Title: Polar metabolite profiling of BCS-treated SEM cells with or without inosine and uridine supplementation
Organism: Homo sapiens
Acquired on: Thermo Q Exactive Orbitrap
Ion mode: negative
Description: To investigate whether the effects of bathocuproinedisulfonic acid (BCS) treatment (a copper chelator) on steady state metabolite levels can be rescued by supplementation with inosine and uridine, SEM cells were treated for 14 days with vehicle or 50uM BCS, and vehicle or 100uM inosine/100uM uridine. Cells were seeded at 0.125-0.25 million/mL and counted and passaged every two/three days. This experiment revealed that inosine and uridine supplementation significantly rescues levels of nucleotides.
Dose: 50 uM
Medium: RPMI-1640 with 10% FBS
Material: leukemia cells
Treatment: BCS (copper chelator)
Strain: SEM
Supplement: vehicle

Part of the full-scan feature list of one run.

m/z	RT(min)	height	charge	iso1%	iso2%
94.981	0.46	3.2e6	-	-	-
94.981	0.78	3.2e6	-	-	-
94.981	1.10	3.2e6	-	-	-
94.981	1.36	3.4e6	-	-	-
94.981	1.52	3.5e6	-	-	-
94.981	1.76	3.6e6	-	-	-
886.558	1.80	3.1e6	-	-	-
654.304	1.80	1.6e6	1	38	-
283.264	1.86	1.4e7	1	20	-
325.184	1.86	5.4e6	-	-	-
311.169	1.86	4.0e6	1	25	-
309.174	1.86	2.9e6	-	-	-
689.154	1.86	2.5e6	-	-	-
353.200	1.86	2.3e6	1	20	-
397.227	1.86	2.3e6	1	22	-
255.233	1.88	2.0e7	1	17	-
265.148	1.88	7.3e6	1	13	7
227.202	1.90	1.1e7	1	17	-
749.192	1.94	1.7e6	1	34	-
846.592	1.94	1.6e6	-	-	-
885.554	1.96	5.8e6	-	-	-
820.574	1.96	2.9e6	-	-	-
766.544	1.96	1.7e6	1	42	-
425.004	1.97	4.8e6	-	-	-
788.549	1.97	3.9e6	1	58	16
244.009	1.97	1.6e6	-	-	-
378.986	1.99	2.9e6	-	-	-
847.005	2.01	9.9e7	1	40	24
94.114	2.01	4.8e6	-	-	-
265.029	2.01	4.4e6	1	16	9
347.034	2.01	2.5e6	1	21	-
832.987	2.01	2.4e6	1	39	-
420.033	2.01	2.3e6	-	-	-
887.566	2.01	1.9e6	-	-	-
94.113	2.01	1.6e6	-	-	-
422.996	2.03	7.3e8	1	19	8
379.006	2.03	6.5e8	1	17	9
226.018	2.03	1.6e8	1	9	4
153.998	2.03	1.1e8	1	6	5
333.014	2.03	9.4e7	1	15	10
306.985	2.03	6.2e7	1	11	8
350.975	2.03	5.2e7	1	13	8
242.013	2.03	3.3e7	1	10	-
152.990	2.03	1.6e7	1	7	5
332.006	2.03	9.9e6	-	-	-
454.968	2.03	7.7e6	1	19	15
408.980	2.03	7.2e6	1	18	14
364.990	2.03	5.3e6	1	20	-
248.080	2.03	3.7e6	2	27	-
275.979	2.03	3.5e6	-	-	-
212.003	2.03	2.1e6	-	-	-
199.171	2.03	1.9e6	-	-	-
94.226	2.03	1.7e6	-	-	-
305.019	2.03	1.6e6	-	-	-
349.008	2.05	7.3e6	1	16	-
180.013	2.05	4.6e6	-	-	-
276.987	2.05	3.9e6	-	-	-
260.992	2.05	3.4e6	-	-	-
224.003	2.05	2.9e6	-	-	-
168.967	2.05	1.7e6	-	-	-
318.998	2.05	1.6e6	-	-	-
259.984	2.07	2.2e6	-	-	-
151.982	2.07	1.8e6	-	-	-
374.245	2.11	2.4e6	-	-	-
157.124	2.15	3.8e6	1	13	-
333.091	2.15	1.6e6	1	24	-
258.008	2.17	1.8e6	-	-	-
143.109	2.17	1.6e6	-	-	-
242.176	2.19	1.0e7	1	17	-
425.004	2.19	3.6e6	-	-	-
192.050	2.19	2.1e6	-	-	-
228.161	2.20	2.8e6	1	14	-
94.981	2.22	3.8e6	-	-	-
341.281	2.26	1.7e6	1	23	-
135.058	2.34	9.8e6	-	-	-
257.981	2.36	6.7e6	1	13	8
135.058	2.40	1.1e7	1	8	-
129.057	2.40	2.6e6	-	-	-
155.987	2.41	7.5e6	1	6	33
703.998	2.41	2.7e6	1	31	14
236.003	2.41	2.0e6	1	15	-
519.068	2.43	1.6e6	-	-	-
259.031	2.45	1.6e7	2	32	-
178.993	2.59	1.0e7	1	8	6
222.982	2.61	1.8e6	-	-	-
646.987	2.68	6.6e6	1	27	14
94.981	2.72	3.6e6	-	-	-
122.992	2.74	1.8e6	-	-	-
121.001	2.76	1.8e6	-	-	-
110.992	2.78	3.6e6	-	-	-
121.031	2.78	1.8e6	1	8	-
458.909	2.80	1.0e7	1	15	-
148.995	2.80	6.6e6	-	-	-
94.981	2.86	3.5e6	-	-	-
460.904	2.89	1.7e6	-	-	-
338.957	2.93	6.3e6	-	-	-
426.937	2.95	2.0e8	1	17	12
365.975	2.95	3.9e6	1	15	-
228.951	2.97	1.3e7	-	-	-
292.964	2.97	8.8e6	1	16	-
